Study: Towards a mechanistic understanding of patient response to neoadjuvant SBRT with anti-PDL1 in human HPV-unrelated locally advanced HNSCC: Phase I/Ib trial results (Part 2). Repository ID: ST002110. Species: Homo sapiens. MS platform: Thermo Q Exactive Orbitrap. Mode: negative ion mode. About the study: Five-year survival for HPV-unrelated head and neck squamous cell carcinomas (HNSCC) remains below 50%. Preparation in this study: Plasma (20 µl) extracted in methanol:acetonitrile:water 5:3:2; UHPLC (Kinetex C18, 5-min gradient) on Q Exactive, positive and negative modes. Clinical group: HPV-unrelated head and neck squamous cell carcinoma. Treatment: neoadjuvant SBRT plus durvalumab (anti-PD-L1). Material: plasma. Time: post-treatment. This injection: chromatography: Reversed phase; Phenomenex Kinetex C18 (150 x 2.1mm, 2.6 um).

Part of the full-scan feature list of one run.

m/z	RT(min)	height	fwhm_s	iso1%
145.922	4.68	4.7e3	9	-
189.041	4.68	4.6e3	5	-
196.072	4.68	4.3e3	11	-
272.860	4.69	5.5e3	8	-
129.988	4.69	4.5e3	5	-
141.019	4.70	4.9e3	4	-
294.812	4.70	4.9e3	4	-
180.077	4.71	5.3e3	15	-
112.026	4.71	4.9e3	5	-
129.018	4.72	1.0e4	4	-
143.914	4.72	5.5e3	8	-
126.864	4.72	5.4e3	7	-
203.056	4.72	4.7e3	6	-
79.016	4.73	7.7e3	13	-
83.995	4.73	5.1e3	5	-
180.972	4.74	5.4e3	15	-
147.019	4.74	5.2e3	3	-
294.831	4.74	4.8e3	4	-
68.994	4.74	4.5e3	7	-
76.957	4.75	5.3e3	13	-
239.077	4.75	5.1e3	4	-
93.000	4.75	4.9e3	5	-
154.935	4.75	4.9e3	4	-
232.921	4.75	4.9e3	3	-
154.050	4.75	4.3e3	5	-
131.045	4.76	8.0e3	5	-
176.887	4.76	5.3e3	9	-
194.939	4.76	5.6e3	8	-
201.077	4.76	5.6e3	13	-
168.077	4.76	5.2e3	7	-
183.066	4.76	4.0e3	3	-
143.008	4.76	3.9e3	5	-
111.044	4.77	6.0e3	9	-
171.040	4.77	5.8e3	5	-
154.013	4.79	5.2e3	7	-
190.855	4.79	4.7e3	2	-
129.018	4.80	8.7e3	5	-
196.072	4.80	5.8e3	3	-
136.897	4.80	9.9e3	7	-
136.971	4.80	6.3e3	5	-
189.041	4.80	3.8e3	5	-
203.056	4.81	5.4e3	3	-
126.864	4.81	5.4e3	3	-
141.922	4.81	4.1e3	5	-
221.121	4.83	5.9e3	6	-
193.854	4.83	5.8e3	5	-
232.921	4.83	5.4e3	5	-
126.934	4.83	5.4e3	6	-
184.915	4.83	5.0e3	9	-
259.007	4.83	4.6e3	5	-
201.077	4.85	4.7e3	3	-
157.024	4.85	4.4e3	3	-
131.035	4.86	1.7e4	9	-
116.078	4.86	5.1e3	6	-
290.775	4.86	4.5e3	3	-
174.041	4.86	4.4e3	5	-
128.009	4.87	6.7e3	9	-
76.957	4.87	5.6e3	8	-
133.998	4.87	5.5e3	8	-
129.988	4.87	5.0e3	8	-
156.056	4.87	4.5e3	4	-
121.014	4.88	5.9e3	9	-
93.019	4.88	5.8e3	12	-
100.014	4.88	5.7e3	23	-
102.001	4.88	4.1e3	4	-
196.894	4.88	4.1e3	5	-
106.016	4.89	5.5e3	3	-
190.954	4.89	4.7e3	5	-
184.949	4.90	5.2e3	11	-
172.889	4.90	4.5e3	5	-
83.995	4.90	4.8e3	6	-
143.008	4.91	4.5e3	5	-
190.855	4.91	4.3e3	5	-
114.988	4.92	8.0e3	5	-
116.070	4.92	6.5e3	16	-
163.951	4.92	6.4e3	10	-
142.995	4.92	4.7e3	4	-
176.935	4.92	4.3e3	2	-
200.965	4.93	5.2e3	5	-
93.044	4.93	4.9e3	4	-
72.992	4.94	9.9e4	45	-
131.035	4.94	1.4e4	3	-
93.000	4.94	6.2e3	7	-
199.921	4.94	5.3e3	3	-
154.927	4.94	5.1e3	5	-
214.851	4.94	4.3e3	4	-
323.028	4.94	4.1e3	3	-
109.998	4.95	6.9e3	45	-
126.934	4.98	4.7e3	3	-
